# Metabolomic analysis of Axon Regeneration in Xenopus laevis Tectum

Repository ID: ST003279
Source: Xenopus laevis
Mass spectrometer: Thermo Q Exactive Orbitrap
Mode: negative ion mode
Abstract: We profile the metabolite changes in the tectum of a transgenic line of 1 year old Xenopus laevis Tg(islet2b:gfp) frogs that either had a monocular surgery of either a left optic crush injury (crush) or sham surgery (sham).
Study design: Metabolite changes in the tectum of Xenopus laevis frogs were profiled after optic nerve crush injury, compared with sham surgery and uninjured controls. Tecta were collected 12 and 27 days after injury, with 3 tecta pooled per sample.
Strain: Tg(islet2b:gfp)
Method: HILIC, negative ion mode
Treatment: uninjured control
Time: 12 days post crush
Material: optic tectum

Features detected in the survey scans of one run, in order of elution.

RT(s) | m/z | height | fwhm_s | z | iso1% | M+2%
8 | 180.899 | 4.7e4 | 4 | - | - | -
8 | 307.961 | 4.6e4 | 4 | - | - | -
8 | 193.815 | 3.8e4 | 3 | - | - | -
8 | 68.994 | 3.7e4 | 8 | - | - | -
8 | 158.846 | 3.4e4 | 4 | - | - | -
8 | 172.867 | 2.9e4 | 4 | - | - | -
8 | 178.815 | 2.7e4 | 4 | - | - | -
8 | 146.938 | 2.5e4 | 5 | - | - | -
8 | 176.817 | 2.4e4 | 4 | - | - | -
8 | 180.972 | 2.0e4 | 4 | - | - | -
8 | 173.084 | 2.0e4 | 3 | - | - | -
8 | 257.819 | 1.9e4 | 4 | - | - | -
8 | 182.896 | 1.8e4 | 4 | - | - | -
8 | 255.822 | 1.7e4 | 4 | - | - | -
8 | 191.854 | 1.7e4 | 4 | - | - | -
8 | 166.832 | 1.4e4 | 4 | - | - | -
8 | 161.842 | 1.4e4 | 4 | - | - | -
8 | 248.960 | 1.2e4 | 4 | - | - | -
8 | 129.975 | 7.8e3 | 5 | - | - | -
10 | 248.973 | 7.4e3 | 6 | - | - | -
11 | 148.952 | 2.5e4 | 5 | - | - | -
11 | 353.076 | 6.5e3 | 13 | - | - | -
12 | 232.764 | 3.2e4 | 5 | - | - | -
12 | 230.766 | 2.9e4 | 5 | - | - | -
12 | 134.867 | 2.4e4 | 8 | - | - | -
12 | 234.761 | 2.3e4 | 5 | - | - | -
12 | 102.956 | 1.7e4 | 5 | - | - | -
12 | 215.868 | 1.1e4 | 5 | - | - | -
12 | 311.169 | 1.1e4 | 9 | - | - | -
12 | 154.923 | 4.9e3 | 15 | - | - | -
12 | 87.712 | 4.5e3 | 4 | - | - | -
13 | 135.970 | 2.3e4 | 5 | - | - | -
14 | 134.860 | 9.1e3 | 14 | - | - | -
14 | 197.802 | 5.8e3 | 8 | - | - | -
14 | 134.869 | 5.1e3 | 6 | - | - | -
15 | 362.970 | 7.0e3 | 10 | - | - | -
15 | 121.912 | 4.6e3 | 6 | - | - | -
16 | 386.075 | 7.1e4 | 7 | - | - | -
16 | 105.959 | 7.0e4 | 7 | - | - | -
16 | 191.000 | 6.9e4 | 6 | 1 | 5 | -
16 | 214.135 | 6.5e4 | 6 | 1 | 16 | -
16 | 186.103 | 6.4e4 | 4 | 1 | 10 | -
16 | 159.869 | 5.8e4 | 7 | - | - | -
16 | 68.994 | 5.4e4 | 5 | - | - | -
16 | 107.993 | 5.2e4 | 4 | - | - | -
16 | 391.189 | 5.1e4 | 6 | 1 | 24 | -
16 | 138.005 | 4.8e4 | 6 | - | - | -
16 | 148.006 | 4.6e4 | 6 | - | - | -
16 | 200.119 | 4.6e4 | 8 | - | - | -
16 | 142.896 | 4.3e4 | 9 | - | - | -
16 | 309.958 | 3.7e4 | 6 | 1 | 17 | 14
16 | 256.050 | 3.6e4 | 6 | - | - | -
16 | 135.970 | 3.5e4 | 5 | - | - | -
16 | 173.084 | 3.4e4 | 7 | 1 | 13 | -
16 | 178.880 | 3.2e4 | 7 | - | - | -
16 | 118.004 | 3.2e4 | 7 | - | - | -
16 | 328.128 | 3.0e4 | 6 | 1 | 18 | -
16 | 194.988 | 2.9e4 | 17 | - | - | -
16 | 298.943 | 2.6e4 | 8 | - | - | -
16 | 82.953 | 2.5e4 | 4 | - | - | -
16 | 345.184 | 2.5e4 | 6 | - | - | -
16 | 102.956 | 2.4e4 | 4 | - | - | -
16 | 220.814 | 2.0e4 | 5 | - | - | -
16 | 206.012 | 1.9e4 | 7 | - | - | -
16 | 214.880 | 1.8e4 | 6 | - | - | -
16 | 300.097 | 1.8e4 | 8 | - | - | -
16 | 218.817 | 1.7e4 | 6 | - | - | -
16 | 314.113 | 1.7e4 | 6 | 1 | 19 | -
16 | 250.112 | 1.7e4 | 7 | - | - | -
16 | 98.906 | 1.7e4 | 7 | - | - | -
16 | 125.899 | 1.7e4 | 13 | - | - | -
16 | 232.109 | 1.6e4 | 6 | - | - | -
16 | 248.887 | 1.5e4 | 5 | - | - | -
16 | 222.080 | 1.5e4 | 8 | - | - | -
16 | 236.096 | 1.5e4 | 6 | - | - | -
16 | 260.141 | 1.4e4 | 7 | - | - | -
16 | 259.001 | 1.4e4 | 9 | - | - | -
16 | 228.994 | 1.4e4 | 10 | - | - | -
16 | 121.003 | 1.3e4 | 7 | - | - | -
16 | 246.125 | 1.3e4 | 6 | - | - | -
16 | 190.004 | 1.2e4 | 8 | - | - | -
16 | 325.185 | 1.2e4 | 4 | - | - | -
16 | 144.893 | 1.2e4 | 17 | - | - | -
16 | 181.860 | 1.1e4 | 5 | - | - | -
16 | 152.925 | 1.1e4 | 12 | - | - | -
16 | 244.807 | 1.1e4 | 8 | - | - | -
16 | 180.878 | 1.1e4 | 8 | - | - | -
16 | 174.864 | 1.0e4 | 8 | - | - | -
16 | 186.001 | 1.0e4 | 6 | - | - | -
16 | 231.071 | 9.4e3 | 7 | - | - | -
16 | 321.103 | 9.3e3 | 6 | - | - | -
16 | 279.056 | 9.1e3 | 7 | - | - | -
16 | 316.801 | 8.5e3 | 12 | - | - | -
16 | 238.858 | 8.3e3 | 5 | - | - | -
16 | 108.934 | 8.3e3 | 5 | - | - | -
16 | 287.078 | 8.1e3 | 8 | - | - | -
16 | 277.131 | 8.0e3 | 8 | - | - | -
16 | 263.115 | 7.2e3 | 7 | - | - | -
16 | 169.873 | 7.2e3 | 12 | - | - | -
16 | 100.904 | 7.1e3 | 8 | - | - | -
16 | 209.061 | 7.1e3 | 8 | - | - | -
16 | 104.953 | 6.8e3 | 9 | - | - | -
16 | 141.867 | 6.7e3 | 8 | - | - | -
16 | 182.988 | 6.7e3 | 8 | - | - | -
16 | 249.099 | 6.5e3 | 10 | - | - | -
16 | 252.109 | 6.5e3 | 6 | - | - | -
16 | 210.884 | 6.4e3 | 12 | - | - | -
16 | 200.871 | 6.3e3 | 8 | - | - | -
16 | 84.950 | 6.3e3 | 5 | - | - | -
16 | 368.084 | 6.3e3 | 8 | - | - | -
16 | 117.018 | 6.2e3 | 9 | - | - | -
16 | 423.208 | 6.1e3 | 5 | - | - | -
16 | 224.827 | 6.1e3 | 5 | - | - | -
16 | 243.755 | 6.0e3 | 7 | - | - | -
16 | 789.431 | 6.0e3 | 6 | - | - | -
16 | 225.897 | 5.8e3 | 8 | - | - | -
16 | 265.148 | 5.7e3 | 6 | - | - | -
16 | 181.899 | 5.7e3 | 12 | - | - | -
16 | 350.008 | 5.3e3 | 6 | - | - | -
16 | 224.077 | 5.1e3 | 7 | - | - | -
16 | 255.771 | 5.1e3 | 15 | - | - | -
16 | 273.827 | 5.1e3 | 7 | - | - | -
16 | 110.933 | 5.1e3 | 7 | - | - | -
16 | 433.236 | 5.0e3 | 7 | - | - | -
16 | 182.810 | 4.9e3 | 15 | - | - | -
16 | 348.010 | 4.9e3 | 5 | - | - | -
16 | 318.087 | 4.8e3 | 7 | - | - | -
16 | 409.192 | 4.8e3 | 5 | - | - | -
16 | 118.014 | 4.8e3 | 8 | - | - | -
16 | 275.824 | 4.7e3 | 8 | - | - | -
16 | 168.875 | 4.6e3 | 7 | - | - | -
16 | 89.023 | 4.5e3 | 12 | - | - | -
16 | 87.717 | 4.4e3 | 4 | - | - | -
16 | 203.844 | 4.4e3 | 15 | - | - | -
16 | 143.864 | 4.3e3 | 8 | - | - | -
16 | 100.903 | 4.3e3 | 16 | - | - | -
16 | 264.136 | 4.3e3 | 8 | - | - | -
16 | 231.818 | 4.3e3 | 8 | - | - | -
16 | 115.003 | 4.2e3 | 6 | - | - | -
16 | 248.802 | 4.2e3 | 9 | - | - | -
16 | 287.152 | 4.1e3 | 12 | - | - | -
16 | 339.200 | 4.1e3 | 13 | - | - | -
16 | 265.851 | 4.1e3 | 7 | - | - | -
16 | 87.716 | 4.0e3 | 6 | - | - | -
16 | 135.075 | 4.0e3 | 8 | - | - | -
16 | 459.177 | 3.9e3 | 5 | - | - | -
16 | 94.003 | 3.9e3 | 8 | - | - | -
16 | 130.991 | 3.5e3 | 8 | - | - | -
16 | 441.682 | 3.5e3 | 7 | - | - | -
16 | 131.035 | 3.5e3 | 7 | - | - | -
16 | 161.849 | 3.4e3 | 9 | - | - | -
16 | 222.811 | 3.3e3 | 8 | - | - | -
16 | 211.831 | 3.3e3 | 7 | - | - | -
17 | 158.846 | 6.7e4 | 5 | - | - | -
17 | 128.959 | 6.2e4 | 3 | - | - | -
17 | 172.867 | 5.1e4 | 5 | - | - | -
17 | 146.938 | 4.9e4 | 4 | - | - | -
17 | 123.901 | 4.2e4 | 7 | - | - | -
17 | 178.815 | 4.0e4 | 6 | - | - | -
17 | 189.931 | 3.9e4 | 4 | - | - | -
17 | 182.896 | 3.6e4 | 4 | - | - | -
17 | 176.817 | 3.5e4 | 6 | - | - | -
17 | 248.961 | 3.2e4 | 5 | - | - | -
17 | 255.822 | 3.2e4 | 6 | - | - | -
17 | 257.819 | 3.1e4 | 7 | - | - | -
17 | 191.855 | 2.5e4 | 5 | - | - | -
17 | 126.880 | 2.4e4 | 4 | - | - | -
17 | 129.975 | 2.3e4 | 5 | - | - | -
17 | 116.927 | 2.3e4 | 4 | - | - | -
17 | 209.833 | 2.0e4 | 9 | - | - | -
17 | 196.947 | 2.0e4 | 13 | - | - | -
17 | 231.932 | 2.0e4 | 5 | - | - | -
17 | 316.948 | 2.0e4 | 6 | - | - | -
17 | 235.926 | 1.9e4 | 4 | - | - | -
17 | 232.764 | 1.9e4 | 4 | - | - | -
17 | 144.894 | 1.8e4 | 10 | - | - | -
17 | 326.830 | 1.8e4 | 5 | - | - | -
17 | 230.766 | 1.7e4 | 4 | - | - | -
17 | 258.916 | 1.7e4 | 5 | - | - | -
17 | 185.865 | 1.7e4 | 5 | - | - | -
17 | 264.935 | 1.6e4 | 10 | - | - | -
17 | 179.902 | 1.5e4 | 8 | - | - | -
17 | 128.877 | 1.3e4 | 10 | - | - | -
17 | 188.933 | 1.3e4 | 10 | - | - | -
17 | 332.922 | 1.1e4 | 12 | - | - | -
17 | 144.923 | 1.1e4 | 10 | - | - | -
17 | 234.761 | 1.1e4 | 5 | - | - | -
17 | 258.047 | 1.0e4 | 6 | - | - | -
17 | 259.816 | 9.9e3 | 8 | - | - | -
17 | 125.898 | 9.9e3 | 7 | - | - | -
17 | 159.878 | 9.9e3 | 7 | - | - | -
17 | 241.758 | 8.9e3 | 7 | - | - | -
17 | 216.877 | 8.4e3 | 5 | - | - | -
17 | 180.812 | 8.0e3 | 17 | - | - | -
17 | 119.946 | 7.9e3 | 10 | - | - | -
17 | 384.936 | 7.8e3 | 12 | - | - | -
17 | 171.870 | 7.6e3 | 6 | - | - | -
17 | 180.813 | 7.2e3 | 6 | - | - | -
17 | 240.855 | 7.2e3 | 7 | - | - | -
17 | 308.770 | 6.9e3 | 6 | - | - | -
17 | 318.798 | 6.9e3 | 7 | - | - | -
17 | 146.891 | 6.8e3 | 16 | - | - | -
17 | 306.773 | 6.5e3 | 8 | - | - | -
17 | 408.179 | 6.0e3 | 6 | - | - | -
17 | 124.954 | 5.7e3 | 8 | - | - | -
17 | 182.899 | 5.7e3 | 9 | - | - | -
17 | 194.924 | 5.3e3 | 14 | - | - | -
17 | 274.890 | 5.2e3 | 9 | - | - | -
17 | 179.841 | 4.6e3 | 8 | - | - | -
17 | 236.081 | 4.5e3 | 8 | - | - | -
17 | 250.884 | 4.4e3 | 7 | - | - | -
17 | 217.865 | 4.3e3 | 16 | - | - | -
17 | 238.932 | 4.2e3 | 10 | - | - | -
17 | 229.791 | 4.2e3 | 17 | - | - | -
17 | 115.920 | 4.1e3 | 10 | - | - | -
17 | 267.953 | 3.8e3 | 9 | - | - | -
17 | 239.760 | 3.7e3 | 8 | - | - | -
17 | 183.920 | 3.6e3 | 6 | - | - | -
17 | 253.773 | 3.6e3 | 8 | - | - | -
17 | 428.122 | 3.5e3 | 8 | - | - | -
17 | 222.830 | 3.3e3 | 8 | - | - | -
19 | 169.834 | 7.8e3 | 10 | - | - | -
20 | 177.865 | 3.3e4 | 13 | - | - | -
20 | 594.322 | 1.7e4 | 9 | 1 | 38 | -
20 | 156.056 | 1.0e4 | 4 | - | - | -
20 | 387.078 | 8.0e3 | 9 | - | - | -
20 | 171.830 | 5.9e3 | 12 | - | - | -
20 | 139.896 | 5.3e3 | 7 | - | - | -
20 | 126.935 | 4.6e3 | 18 | - | - | -
22 | 181.860 | 7.5e3 | 4 | - | - | -
23 | 144.991 | 1.7e4 | 4 | - | - | -
25 | 162.839 | 2.8e4 | 6 | - | - | -
27 | 84.989 | 1.9e4 | 7 | - | - | -
27 | 107.993 | 1.6e4 | 4 | - | - | -
27 | 159.868 | 1.4e4 | 7 | - | - | -
28 | 214.135 | 5.7e4 | 4 | - | - | -
28 | 305.963 | 5.6e4 | 4 | - | - | -
28 | 193.815 | 5.4e4 | 5 | - | - | -
28 | 157.870 | 5.4e4 | 4 | - | - | -
28 | 186.103 | 5.2e4 | 4 | - | - | -
28 | 307.961 | 4.8e4 | 4 | - | - | -
28 | 381.160 | 4.8e4 | 4 | 1 | 26 | 28
28 | 68.994 | 4.4e4 | 9 | - | - | -
28 | 159.869 | 4.4e4 | 3 | - | - | -
28 | 386.075 | 4.3e4 | 4 | 1 | 17 | -
28 | 200.119 | 4.0e4 | 4 | - | - | -
28 | 205.839 | 3.7e4 | 4 | - | - | -
28 | 207.836 | 3.4e4 | 4 | - | - | -
28 | 180.899 | 3.4e4 | 4 | - | - | -
28 | 158.846 | 3.3e4 | 3 | - | - | -
28 | 142.896 | 3.3e4 | 3 | - | - | -
28 | 148.006 | 3.3e4 | 4 | - | - | -
28 | 138.005 | 3.3e4 | 4 | - | - | -
28 | 170.870 | 3.1e4 | 4 | - | - | -
28 | 391.189 | 3.1e4 | 4 | - | - | -
28 | 123.901 | 2.9e4 | 4 | - | - | -
28 | 173.084 | 2.8e4 | 4 | - | - | -
28 | 178.880 | 2.7e4 | 4 | - | - | -
28 | 144.991 | 2.7e4 | 12 | - | - | -
28 | 172.867 | 2.3e4 | 4 | - | - | -
28 | 178.815 | 2.3e4 | 4 | - | - | -
28 | 248.961 | 2.3e4 | 4 | - | - | -
28 | 135.970 | 2.3e4 | 4 | - | - | -
28 | 298.943 | 2.1e4 | 4 | - | - | -
28 | 176.817 | 2.0e4 | 4 | - | - | -
28 | 257.819 | 1.9e4 | 4 | - | - | -
28 | 118.004 | 1.9e4 | 5 | - | - | -
28 | 256.050 | 1.8e4 | 4 | - | - | -
28 | 255.822 | 1.8e4 | 4 | - | - | -
28 | 206.012 | 1.7e4 | 4 | - | - | -
28 | 345.184 | 1.6e4 | 4 | - | - | -
28 | 250.112 | 1.6e4 | 4 | - | - | -
28 | 129.975 | 1.4e4 | 5 | - | - | -
28 | 191.855 | 1.2e4 | 10 | - | - | -
28 | 182.896 | 1.2e4 | 6 | - | - | -
28 | 180.878 | 1.1e4 | 4 | - | - | -
28 | 209.833 | 1.1e4 | 4 | - | - | -
28 | 220.814 | 1.1e4 | 4 | - | - | -
28 | 222.080 | 1.1e4 | 4 | - | - | -
28 | 190.004 | 1.1e4 | 4 | - | - | -
28 | 316.948 | 1.0e4 | 5 | - | - | -
28 | 121.003 | 8.9e3 | 4 | - | - | -
28 | 231.931 | 8.7e3 | 4 | - | - | -
28 | 218.817 | 8.1e3 | 4 | - | - | -
28 | 231.071 | 7.2e3 | 5 | - | - | -
28 | 246.125 | 7.1e3 | 5 | - | - | -
28 | 182.988 | 6.8e3 | 4 | - | - | -
28 | 259.816 | 6.7e3 | 5 | - | - | -
28 | 311.169 | 6.6e3 | 4 | - | - | -
28 | 165.902 | 6.0e3 | 10 | - | - | -
28 | 258.047 | 5.5e3 | 5 | - | - | -
28 | 238.858 | 4.4e3 | 8 | - | - | -
28 | 192.928 | 4.3e3 | 6 | - | - | -
28 | 789.376 | 4.3e3 | 6 | - | - | -
28 | 441.681 | 4.2e3 | 5 | - | - | -
28 | 439.684 | 3.5e3 | 6 | - | - | -
29 | 264.935 | 8.1e3 | 13 | - | - | -
31 | 352.073 | 3.4e4 | 7 | 1 | 15 | -
31 | 148.952 | 3.0e4 | 8 | - | - | -
31 | 248.973 | 8.2e3 | 14 | - | - | -
32 | 180.899 | 7.1e4 | 4 | - | - | -
32 | 305.964 | 6.3e4 | 3 | - | - | -
32 | 170.870 | 6.2e4 | 4 | - | - | -
32 | 307.961 | 5.6e4 | 3 | - | - | -
32 | 146.938 | 5.3e4 | 6 | - | - | -
32 | 227.794 | 5.1e4 | 4 | - | - | -
32 | 172.867 | 4.2e4 | 4 | - | - | -
32 | 180.972 | 3.8e4 | 4 | - | - | -
32 | 128.959 | 3.7e4 | 4 | - | - | -
32 | 178.815 | 3.3e4 | 4 | - | - | -
32 | 176.817 | 3.2e4 | 4 | - | - | -
32 | 189.931 | 2.9e4 | 5 | - | - | -
32 | 234.761 | 2.8e4 | 8 | - | - | -
32 | 132.870 | 2.6e4 | 8 | - | - | -
32 | 248.961 | 2.5e4 | 4 | - | - | -
32 | 158.846 | 2.4e4 | 4 | - | - | -
32 | 336.078 | 2.2e4 | 15 | - | - | -
32 | 125.899 | 2.1e4 | 5 | - | - | -
32 | 309.959 | 2.1e4 | 8 | - | - | -
32 | 258.916 | 1.6e4 | 7 | - | - | -
32 | 231.932 | 1.6e4 | 5 | - | - | -
32 | 235.926 | 1.6e4 | 4 | - | - | -
32 | 84.989 | 1.5e4 | 8 | - | - | -
32 | 126.880 | 1.5e4 | 7 | - | - | -
32 | 316.948 | 1.2e4 | 4 | - | - | -
32 | 180.812 | 1.2e4 | 8 | - | - | -
32 | 214.880 | 1.2e4 | 7 | - | - | -
32 | 166.832 | 1.2e4 | 5 | - | - | -
32 | 125.898 | 1.1e4 | 9 | - | - | -
32 | 128.877 | 1.1e4 | 8 | - | - | -
32 | 185.865 | 1.0e4 | 7 | - | - | -
32 | 186.001 | 8.8e3 | 6 | - | - | -
32 | 127.896 | 7.9e3 | 10 | - | - | -
32 | 196.947 | 7.9e3 | 8 | - | - | -
32 | 229.791 | 6.6e3 | 7 | - | - | -
32 | 116.927 | 6.0e3 | 7 | - | - | -
32 | 267.748 | 5.7e3 | 6 | - | - | -
32 | 171.870 | 5.2e3 | 7 | - | - | -
32 | 172.111 | 3.8e3 | 5 | - | - | -
33 | 312.731 | 1.1e4 | 6 | - | - | -
33 | 172.092 | 8.4e3 | 6 | - | - | -
35 | 179.980 | 5.9e3 | 7 | - | - | -
36 | 107.993 | 2.4e4 | 4 | - | - | -
36 | 169.834 | 4.4e3 | 6 | - | - | -
37 | 386.075 | 4.8e4 | 4 | - | - | -
37 | 123.901 | 4.6e4 | 3 | - | - | -
37 | 307.961 | 4.1e4 | 4 | - | - | -
37 | 68.994 | 3.8e4 | 8 | - | - | -
37 | 142.896 | 3.5e4 | 12 | - | - | -
37 | 391.189 | 3.5e4 | 9 | - | - | -
37 | 298.943 | 3.4e4 | 5 | - | - | -
37 | 177.865 | 3.4e4 | 5 | - | - | -
37 | 189.857 | 3.2e4 | 4 | - | - | -
37 | 167.836 | 3.1e4 | 6 | - | - | -
37 | 194.988 | 3.0e4 | 8 | - | - | -
37 | 258.985 | 2.6e4 | 7 | - | - | -
37 | 138.005 | 2.3e4 | 8 | - | - | -
37 | 178.880 | 2.1e4 | 4 | - | - | -
37 | 118.004 | 1.7e4 | 12 | - | - | -
37 | 144.894 | 1.7e4 | 4 | - | - | -
37 | 246.805 | 1.7e4 | 4 | - | - | -
37 | 244.807 | 1.5e4 | 5 | - | - | -
37 | 179.862 | 1.5e4 | 4 | - | - | -
37 | 260.141 | 1.2e4 | 4 | - | - | -
37 | 144.893 | 1.1e4 | 5 | - | - | -
37 | 98.906 | 1.1e4 | 5 | - | - | -
37 | 181.860 | 1.0e4 | 4 | - | - | -
37 | 187.894 | 8.6e3 | 5 | - | - | -
37 | 171.831 | 8.5e3 | 8 | - | - | -
37 | 158.870 | 7.9e3 | 4 | - | - | -
37 | 156.056 | 7.4e3 | 3 | - | - | -
37 | 312.973 | 7.4e3 | 30 | - | - | -
37 | 100.904 | 6.5e3 | 4 | - | - | -
37 | 146.891 | 6.4e3 | 4 | - | - | -
37 | 210.884 | 5.3e3 | 16 | - | - | -
37 | 91.001 | 4.8e3 | 10 | - | - | -
37 | 279.056 | 4.8e3 | 6 | - | - | -
37 | 160.867 | 4.7e3 | 12 | - | - | -
37 | 200.871 | 4.4e3 | 8 | - | - | -
37 | 146.907 | 3.9e3 | 4 | - | - | -
37 | 139.896 | 3.7e3 | 14 | - | - | -
37 | 231.829 | 3.7e3 | 9 | - | - | -
38 | 105.959 | 4.0e4 | 12 | - | - | -
38 | 259.001 | 8.2e3 | 7 | - | - | -
38 | 121.003 | 7.3e3 | 13 | - | - | -
38 | 595.326 | 4.3e3 | 4 | - | - | -
39 | 271.136 | 4.4e3 | 4 | - | - | -
39 | 264.009 | 4.2e3 | 6 | - | - | -
40 | 293.179 | 7.9e3 | 5 | - | - | -
40 | 438.243 | 3.5e3 | 4 | - | - | -
42 | 265.148 | 4.3e4 | 5 | 1 | 15 | -
42 | 345.184 | 1.4e4 | 5 | 1 | 18 | -
42 | 128.958 | 1.3e4 | 6 | - | - | -
42 | 472.039 | 3.7e3 | 10 | - | - | -
43 | 257.819 | 5.2e4 | 6 | - | - | -
43 | 196.811 | 4.9e4 | 5 | - | - | -
43 | 186.103 | 4.5e4 | 6 | 1 | 15 | -
43 | 255.822 | 4.4e4 | 6 | - | - | -
43 | 381.160 | 4.4e4 | 5 | 1 | 21 | 26
43 | 180.972 | 4.3e4 | 4 | - | - | -
